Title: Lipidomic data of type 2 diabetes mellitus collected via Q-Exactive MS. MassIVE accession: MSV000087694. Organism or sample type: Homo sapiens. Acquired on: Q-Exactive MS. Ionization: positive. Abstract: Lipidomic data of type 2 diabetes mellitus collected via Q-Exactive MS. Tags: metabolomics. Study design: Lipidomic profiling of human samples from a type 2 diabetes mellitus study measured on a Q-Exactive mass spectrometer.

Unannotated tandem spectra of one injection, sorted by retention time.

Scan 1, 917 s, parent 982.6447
(86.0969,149) / (124.9998,93) / (184.0731,999) / (185.0767,23) / (788.6155,270) / (789.6182,52)

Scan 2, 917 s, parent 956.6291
(86.0970,148) / (124.9999,88) / (184.0732,999) / (185.0767,23) / (762.6001,278) / (763.6025,56)

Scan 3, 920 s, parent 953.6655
(86.0970,127) / (124.9999,90) / (184.0732,999) / (759.6368,152) / (760.6418,31)

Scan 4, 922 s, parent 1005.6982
(86.0970,148) / (124.9999,102) / (184.0732,999) / (811.6688,171) / (812.6729,38)

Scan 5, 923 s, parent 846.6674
(60.0815,34) / (86.0970,160) / (124.9998,83) / (184.0731,999) / (185.0761,20) / (788.6161,108)

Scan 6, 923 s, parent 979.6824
(86.0970,148) / (124.9999,99) / (184.0732,999) / (785.6525,178) / (786.6608,25)

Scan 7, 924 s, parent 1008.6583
(86.0970,169) / (98.9846,23) / (124.9999,104) / (184.0733,999) / (185.0771,61) / (813.6774,37) / (814.6313,235) / (815.6362,48)

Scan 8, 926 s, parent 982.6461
(86.0970,161) / (124.9999,101) / (184.0732,999) / (185.0768,80) / (186.0776,28) / (787.6622,44) / (788.6149,209) / (789.6201,33)

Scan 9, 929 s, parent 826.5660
(86.0970,110) / (108.0214,31) / (116.9682,805) / (124.9998,55) / (134.9786,30) / (152.9889,24) / (184.0732,546) / (185.0768,76) / (195.0360,999) / (316.2400,26) / (334.2503,40) / (352.2607,28) / (632.5375,170) / (633.5400,24)

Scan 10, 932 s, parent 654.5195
(60.0452,18) / (92.0217,26) / (242.2466,33) / (250.2529,13) / (280.2629,55) / (298.2746,56) / (316.2838,28) / (320.2558,124) / (356.2322,24) / (392.3145,18) / (596.5593,34) / (618.5429,551) / (619.5444,88) / (654.5194,999)

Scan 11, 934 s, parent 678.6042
(57.0706,75) / (59.0612,105) / (60.0453,27) / (60.0816,999) / (71.0863,48) / (83.0861,26) / (92.0218,49) / (95.0860,52) / (327.0789,76) / (379.2613,45) / (383.1398,48) / (565.3431,76) / (566.3449,68) / (660.7004,47)

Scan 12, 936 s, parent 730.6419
(57.0707,22) / (71.0863,22) / (184.0732,125) / (284.3311,42) / (536.6125,999) / (537.6157,141)

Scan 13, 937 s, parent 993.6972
(86.0970,155) / (124.9998,86) / (184.0732,999) / (799.6672,183) / (800.6718,33)

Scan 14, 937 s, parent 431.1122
(116.9682,919) / (134.9785,73) / (152.9890,42) / (195.0361,999) / (237.0827,749)

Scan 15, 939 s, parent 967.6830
(86.0970,146) / (124.9999,86) / (184.0732,999) / (773.6520,157) / (774.6544,34)

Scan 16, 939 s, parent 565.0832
(89.0604,36) / (92.0232,38) / (116.9682,660) / (118.9838,31) / (152.9891,25) / (159.0149,38) / (195.0360,999) / (268.9488,59) / (282.2787,78) / (310.3102,78) / (310.9960,48) / (329.0075,97) / (371.0540,742) / (372.0583,28)

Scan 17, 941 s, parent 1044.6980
(86.0970,172) / (125.0000,109) / (184.0733,999) / (850.6678,305) / (851.6705,57)

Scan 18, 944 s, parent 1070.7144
(86.0970,174) / (124.9998,112) / (184.0732,999) / (185.0767,23) / (876.6828,320) / (877.6851,57)

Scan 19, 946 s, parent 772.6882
(86.0970,67) / (116.9682,123) / (124.9999,42) / (184.0733,458) / (195.0360,131) / (237.0827,130) / (284.3312,41) / (536.6126,999) / (537.6161,155)

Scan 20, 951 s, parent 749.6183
(59.0612,505) / (60.0816,999) / (86.0970,149) / (92.0202,48) / (118.0501,28) / (125.0000,85) / (136.0161,28) / (184.0733,874) / (185.0766,69) / (374.2464,40) / (392.2557,153) / (672.5297,35) / (749.6237,65)

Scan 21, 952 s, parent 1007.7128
(86.0970,157) / (124.9999,95) / (184.0732,999) / (813.6835,180) / (814.6873,35)

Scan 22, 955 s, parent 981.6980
(86.0970,141) / (124.9999,94) / (184.0732,999) / (787.6678,159) / (788.6716,35)

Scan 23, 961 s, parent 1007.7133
(86.0970,149) / (124.9999,92) / (184.0732,999) / (813.6836,178) / (814.6866,40)

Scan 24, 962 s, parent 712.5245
(67.0536,13) / (81.0690,13) / (92.0202,19) / (95.0843,18) / (109.0998,11) / (152.0296,12) / (356.2771,13) / (378.2610,61) / (395.2555,15) / (396.2581,14) / (676.5474,530) / (677.5499,81) / (712.5245,999)

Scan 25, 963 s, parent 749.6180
(59.0612,314) / (60.0816,999) / (95.0859,25) / (100.0398,34) / (118.0500,25) / (136.0166,22) / (184.0735,50) / (263.2376,22) / (338.2687,28) / (374.2464,48) / (392.2563,83) / (406.2710,133) / (672.5328,70) / (686.5494,27)

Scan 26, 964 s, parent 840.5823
(60.0452,36) / (74.0607,46) / (86.0970,68) / (116.9682,879) / (124.9999,33) / (134.9785,31) / (184.0733,331) / (195.0361,999) / (280.2631,35) / (316.2397,44) / (334.2505,29) / (348.2664,58) / (646.5534,320) / (647.5569,59)

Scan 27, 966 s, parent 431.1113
(116.9682,972) / (134.9785,81) / (152.9893,39) / (165.0913,49) / (195.0362,999) / (237.0829,861) / (237.1076,20)

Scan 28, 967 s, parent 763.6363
(59.0612,999) / (60.0816,786) / (95.0861,23) / (100.0399,49) / (118.0500,25) / (132.0658,23) / (136.0161,36) / (184.0734,54) / (352.2844,24) / (374.2457,64) / (406.2721,168) / (672.5087,22) / (686.5228,28) / (704.5335,27)

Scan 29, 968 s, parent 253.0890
(59.0612,999) / (90.9165,23) / (108.9269,670) / (116.9682,593) / (126.9373,120) / (132.9631,144) / (150.9557,60) / (150.9736,44) / (168.9839,394) / (193.0031,53) / (195.0360,428) / (211.0314,68)

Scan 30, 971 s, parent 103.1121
(53.0031,331) / (54.0108,23) / (58.0660,100) / (59.0501,107) / (60.0452,183) / (60.0534,101) / (60.0815,59) / (61.0292,999) / (67.9900,28) / (72.0816,27) / (74.0971,163) / (84.0814,29) / (92.0188,41) / (92.0247,23)

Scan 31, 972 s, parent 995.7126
(86.0970,148) / (124.9999,95) / (184.0732,999) / (801.6836,172) / (802.6862,36)

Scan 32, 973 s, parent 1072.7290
(86.0970,170) / (125.0000,97) / (184.0733,999) / (878.6991,315) / (879.7021,65)

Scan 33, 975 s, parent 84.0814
(53.0030,124) / (55.0550,999) / (75.8901,63) / (84.0812,464)

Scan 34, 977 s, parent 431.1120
(92.0215,42) / (116.9683,948) / (134.9788,58) / (152.9889,43) / (195.0361,999) / (196.0396,28) / (237.0828,792) / (238.0856,23)

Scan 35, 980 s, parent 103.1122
(53.0031,417) / (55.0185,24) / (57.0708,23) / (58.0659,103) / (59.0500,123) / (60.0452,175) / (60.0532,105) / (60.0815,65) / (61.0292,999) / (67.9900,35) / (74.0970,270) / (84.0815,37) / (92.0233,98)

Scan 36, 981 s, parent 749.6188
(59.0612,428) / (60.0816,999) / (76.0398,23) / (81.0704,27) / (86.0243,39) / (95.0862,27) / (100.1127,27) / (118.0497,37) / (136.0158,23) / (184.0737,24) / (338.2682,27) / (392.2562,136) / (672.5324,177) / (673.5351,30)

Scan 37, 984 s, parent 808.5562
(60.0453,24) / (116.9682,750) / (134.9788,28) / (152.9892,23) / (184.0734,49) / (195.0360,999) / (196.0393,22) / (280.2626,21) / (316.2399,106) / (334.2505,84) / (614.5267,280) / (615.5312,41)

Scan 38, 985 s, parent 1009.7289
(86.0969,151) / (124.9998,97) / (184.0731,999) / (815.6990,174) / (816.7013,35)

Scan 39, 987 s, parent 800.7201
(60.0816,21) / (86.0970,102) / (116.9682,121) / (124.9999,52) / (184.0733,704) / (195.0361,152) / (237.0828,144) / (564.6439,999) / (565.6472,197)

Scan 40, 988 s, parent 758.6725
(57.0707,22) / (86.0970,79) / (124.9999,46) / (184.0732,466) / (564.6439,999) / (565.6476,175)

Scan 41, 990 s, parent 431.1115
(92.0242,35) / (116.9682,950) / (134.9783,70) / (152.9887,36) / (195.0361,999) / (237.0827,790)

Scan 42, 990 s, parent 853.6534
(60.0816,35) / (71.0735,31) / (86.0970,346) / (104.1072,21) / (124.9998,94) / (162.9557,158) / (184.0733,999) / (185.0763,38) / (195.0361,22) / (794.5806,100) / (795.5887,22) / (853.6573,257)

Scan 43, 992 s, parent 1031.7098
(86.0970,229) / (92.0230,39) / (93.0774,43) / (146.9816,194) / (282.2791,48) / (306.2784,39) / (308.2945,63) / (310.3089,42) / (654.6152,663) / (655.6189,117) / (778.6080,222) / (779.6110,38) / (837.6809,999) / (838.6841,210)

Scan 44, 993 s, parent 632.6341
(67.0549,116) / (69.0706,146) / (81.0705,138) / (82.0657,126) / (83.0861,127) / (95.0860,150) / (97.1017,89) / (252.2681,94) / (264.2682,999) / (265.2716,533) / (266.2839,634) / (282.2787,119) / (614.6222,189) / (632.6309,526)

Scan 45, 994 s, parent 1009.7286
(86.0970,149) / (124.9999,93) / (184.0732,999) / (815.6993,188) / (816.7017,36)

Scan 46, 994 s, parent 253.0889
(59.0612,999) / (108.9268,360) / (116.9682,488) / (126.9371,70) / (132.9629,94) / (150.9560,31) / (168.9838,227) / (193.0034,24) / (195.0360,424) / (211.0316,22)

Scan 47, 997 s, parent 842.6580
(60.0815,23) / (86.0970,134) / (116.9681,664) / (124.9999,82) / (134.9788,20) / (152.9889,20) / (184.0732,859) / (185.0767,34) / (195.0359,999)

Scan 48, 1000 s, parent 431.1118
(116.9682,923) / (134.9781,74) / (152.9885,39) / (195.0360,999) / (237.0827,847) / (238.0869,28)

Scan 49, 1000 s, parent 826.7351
(86.0971,30) / (92.0232,30) / (116.9682,160) / (184.0733,154) / (195.0361,187) / (237.0826,134) / (264.2680,32) / (278.2839,79) / (590.6595,999) / (591.6628,177)

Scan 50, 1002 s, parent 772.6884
(57.0708,26) / (83.0861,44) / (100.1125,231) / (116.9681,22) / (184.0733,68) / (195.0359,21) / (578.6597,999) / (579.6623,134)

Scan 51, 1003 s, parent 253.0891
(59.0612,999) / (92.0225,30) / (108.9269,503) / (116.9682,512) / (126.9372,92) / (132.9630,136) / (134.9784,24) / (150.9558,41) / (150.9737,27) / (168.9839,360) / (193.0029,39) / (195.0361,461) / (211.0307,46)

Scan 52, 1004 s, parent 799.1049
(86.0971,23) / (184.0731,154) / (217.0178,999) / (411.0466,260)

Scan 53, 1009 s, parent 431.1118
(60.0816,24) / (92.0193,22) / (116.9682,945) / (134.9785,67) / (152.9893,34) / (195.0360,999) / (196.0397,26) / (237.0827,723) / (238.0863,27)

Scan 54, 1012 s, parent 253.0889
(59.0612,999) / (92.0220,29) / (108.9268,518) / (116.9681,507) / (126.9373,93) / (132.9630,117) / (150.9556,49) / (150.9736,25) / (168.9839,389) / (193.0024,33) / (195.0360,420) / (211.0307,46)

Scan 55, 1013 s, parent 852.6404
(86.0968,44) / (184.0731,116) / (217.0177,649) / (218.0215,22) / (658.6100,999) / (659.6132,182)

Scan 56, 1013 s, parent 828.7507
(71.0862,21) / (116.9682,145) / (184.0732,100) / (195.0360,164) / (237.0827,138) / (284.3309,26) / (340.3939,23) / (592.6749,999) / (593.6783,162)

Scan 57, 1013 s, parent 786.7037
(57.0707,21) / (86.0970,28) / (184.0732,184) / (284.3308,28) / (340.3935,22) / (592.6749,999) / (593.6782,174)

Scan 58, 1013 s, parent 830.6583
(65.9650,28) / (86.0970,94) / (116.9682,695) / (124.9999,55) / (134.9787,36) / (152.9890,26) / (184.0733,535) / (195.0360,999) / (196.0395,39) / (237.0827,90) / (238.0863,27) / (592.6753,135) / (593.6785,591) / (594.6819,194)

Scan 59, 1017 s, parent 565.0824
(116.9681,619) / (118.9838,46) / (134.9785,27) / (152.9887,21) / (159.0149,34) / (184.8558,34) / (195.0359,999) / (196.0392,22) / (268.9495,60) / (310.9963,60) / (329.0068,95) / (353.0431,26) / (371.0538,691) / (372.0570,33)

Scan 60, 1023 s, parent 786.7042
(57.0707,24) / (60.0815,20) / (71.0863,22) / (86.0970,104) / (116.9682,28) / (124.9998,58) / (184.0733,609) / (195.0362,35) / (284.3314,27) / (340.3936,26) / (592.6752,999) / (593.6783,165)

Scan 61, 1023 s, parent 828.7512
(71.0862,21) / (116.9682,245) / (184.0734,95) / (195.0361,331) / (237.0829,151) / (284.3309,28) / (340.3932,21) / (592.6754,999) / (593.6782,155)

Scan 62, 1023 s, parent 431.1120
(116.9682,947) / (134.9785,74) / (152.9889,31) / (195.0360,999) / (196.0396,30) / (237.0827,767) / (238.0861,41)

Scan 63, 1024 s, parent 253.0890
(59.0612,999) / (90.9164,22) / (92.0196,25) / (108.9269,575) / (116.9683,482) / (126.9372,119) / (132.9630,149) / (150.9557,41) / (150.9734,36) / (168.9840,419) / (193.0026,35) / (193.0208,21) / (195.0362,459) / (211.0312,50)

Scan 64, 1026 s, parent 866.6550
(67.0550,24) / (81.0705,29) / (95.0858,27) / (116.9681,22) / (195.0354,34) / (217.0179,603) / (672.6261,999) / (673.6298,185)

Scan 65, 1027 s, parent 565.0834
(116.9682,521) / (118.9838,40) / (134.9785,25) / (159.0148,33) / (184.8559,28) / (195.0360,999) / (196.0396,29) / (268.9498,68) / (310.9958,49) / (329.0072,88) / (353.0421,29) / (371.0540,639) / (372.0566,34)

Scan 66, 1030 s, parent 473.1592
(59.0611,26) / (92.0237,62) / (116.9682,999) / (134.9785,84) / (195.0362,894) / (237.0827,674) / (238.0861,22) / (413.2662,30)

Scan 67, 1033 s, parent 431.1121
(116.9682,910) / (134.9784,74) / (152.9890,33) / (195.0361,999) / (196.0396,20) / (237.0828,656)

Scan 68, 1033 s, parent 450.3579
(57.0708,47) / (59.0612,204) / (60.0816,999) / (71.0862,74) / (73.0288,21) / (85.1017,34) / (149.0232,224) / (150.0266,30) / (167.0339,31)

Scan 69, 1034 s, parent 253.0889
(59.0612,999) / (90.9167,25) / (92.0214,34) / (108.9268,654) / (116.9681,457) / (126.9372,95) / (132.9629,152) / (134.9789,24) / (150.9555,35) / (150.9740,29) / (168.9839,490) / (193.0031,39) / (195.0360,455) / (211.0311,66)

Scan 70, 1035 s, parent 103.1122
(53.0031,279) / (58.0660,156) / (59.0500,108) / (60.0452,226) / (60.0533,122) / (60.0816,31) / (61.0292,999) / (67.9899,26) / (72.0815,29) / (74.0971,400) / (84.0814,35) / (86.0606,32) / (92.0219,96)

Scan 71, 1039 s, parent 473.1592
(59.0611,46) / (92.0229,58) / (116.9682,796) / (134.9786,71) / (152.9886,21) / (195.0361,999) / (237.0828,703) / (238.0848,21) / (413.2661,70)

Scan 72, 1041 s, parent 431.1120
(116.9682,890) / (134.9784,78) / (152.9890,42) / (195.0361,999) / (196.0396,26) / (237.0828,862)

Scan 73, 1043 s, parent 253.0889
(59.0612,999) / (108.9269,561) / (116.9682,515) / (126.9371,102) / (132.9629,161) / (150.9560,34) / (150.9737,35) / (168.9840,413) / (193.0035,36) / (195.0361,465) / (211.0310,65)

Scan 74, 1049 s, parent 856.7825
(68.9682,47) / (71.0862,22) / (116.9682,161) / (195.0361,188) / (237.0827,151) / (312.3620,22) / (340.3933,22) / (620.7063,999) / (621.7095,179)

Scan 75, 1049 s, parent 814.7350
(57.0707,26) / (68.9681,49) / (71.0862,26) / (86.0970,63) / (125.0000,33) / (184.0733,380) / (312.3623,28) / (340.3937,23) / (620.7067,999) / (621.7096,163)

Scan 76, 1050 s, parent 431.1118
(116.9682,851) / (134.9787,66) / (152.9889,31) / (195.0360,999) / (196.0392,25) / (237.0827,779) / (238.0871,26)

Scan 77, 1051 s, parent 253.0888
(59.0612,999) / (90.9163,30) / (92.0203,25) / (108.9268,659) / (116.9682,519) / (126.9372,115) / (132.9630,158) / (150.9552,41) / (150.9735,24) / (168.9839,493) / (193.0031,30) / (195.0361,487) / (211.0308,54)

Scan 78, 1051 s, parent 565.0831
(116.9681,587) / (118.9838,41) / (134.9783,27) / (159.0148,32) / (184.8559,33) / (192.8973,24) / (195.0360,999) / (196.0389,23) / (268.9499,67) / (310.9967,63) / (329.0070,88) / (353.0438,30) / (371.0540,696) / (372.0576,35)

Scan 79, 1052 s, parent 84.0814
(53.0030,337) / (55.0551,999) / (57.0422,46) / (84.0814,387)

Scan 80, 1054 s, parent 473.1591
(59.0612,27) / (92.0186,21) / (116.9682,858) / (134.9786,91) / (152.9892,24) / (195.0361,999) / (237.0827,740) / (413.2660,50)

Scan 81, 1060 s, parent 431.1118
(92.0216,28) / (116.9682,846) / (134.9787,58) / (152.9894,31) / (195.0361,999) / (196.0398,22) / (237.0828,717) / (238.0863,25)

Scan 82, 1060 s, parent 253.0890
(59.0612,999) / (90.9165,21) / (108.9268,549) / (116.9682,473) / (126.9372,86) / (132.9631,121) / (150.9562,28) / (150.9735,36) / (168.9839,416) / (193.0032,24) / (195.0361,441) / (211.0304,47)

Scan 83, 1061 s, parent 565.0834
(116.9682,629) / (118.9838,40) / (134.9790,20) / (159.0150,28) / (184.8560,33) / (192.8976,23) / (195.0361,999) / (196.0397,20) / (268.9494,71) / (310.9969,67) / (329.0071,105) / (353.0423,22) / (371.0542,715) / (372.0569,31)

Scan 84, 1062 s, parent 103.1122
(53.0031,322) / (53.9985,31) / (58.0659,144) / (59.0501,177) / (60.0452,300) / (60.0532,119) / (60.0815,53) / (61.0292,999) / (72.0814,43) / (74.0602,33) / (74.0972,336) / (84.0811,39) / (92.0182,47) / (92.0240,90)

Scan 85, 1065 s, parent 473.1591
(59.0611,24) / (116.9682,924) / (134.9783,93) / (152.9890,20) / (195.0361,999) / (237.0827,968) / (238.0865,53) / (413.2672,25)

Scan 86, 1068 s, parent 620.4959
(57.0706,20) / (71.0863,21) / (92.0217,26) / (116.9682,581) / (195.0361,999) / (426.4665,58)

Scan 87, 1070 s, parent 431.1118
(116.9682,876) / (134.9785,58) / (152.9893,32) / (195.0361,999) / (196.0386,24) / (237.0828,725)

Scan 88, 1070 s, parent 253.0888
(59.0612,999) / (92.0241,28) / (108.9269,569) / (116.9682,488) / (126.9372,100) / (132.9630,141) / (150.9562,28) / (150.9740,28) / (168.9840,436) / (193.0035,30) / (195.0361,473) / (211.0304,42)

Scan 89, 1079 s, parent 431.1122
(92.0218,45) / (116.9682,999) / (134.9787,58) / (152.9886,43) / (195.0361,977) / (196.0399,36) / (237.0828,701) / (238.0862,27)

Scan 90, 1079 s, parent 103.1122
(52.9009,21) / (53.0030,300) / (58.0659,116) / (59.0500,129) / (60.0452,241) / (60.0531,149) / (60.0816,47) / (61.0292,999) / (67.9900,24) / (74.0971,331) / (86.0607,35) / (92.0219,106)

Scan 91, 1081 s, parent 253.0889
(59.0612,999) / (92.0215,36) / (108.9268,400) / (116.9682,487) / (126.9370,75) / (132.9629,104) / (150.9554,28) / (150.9738,25) / (168.9839,290) / (195.0361,445) / (211.0302,43)
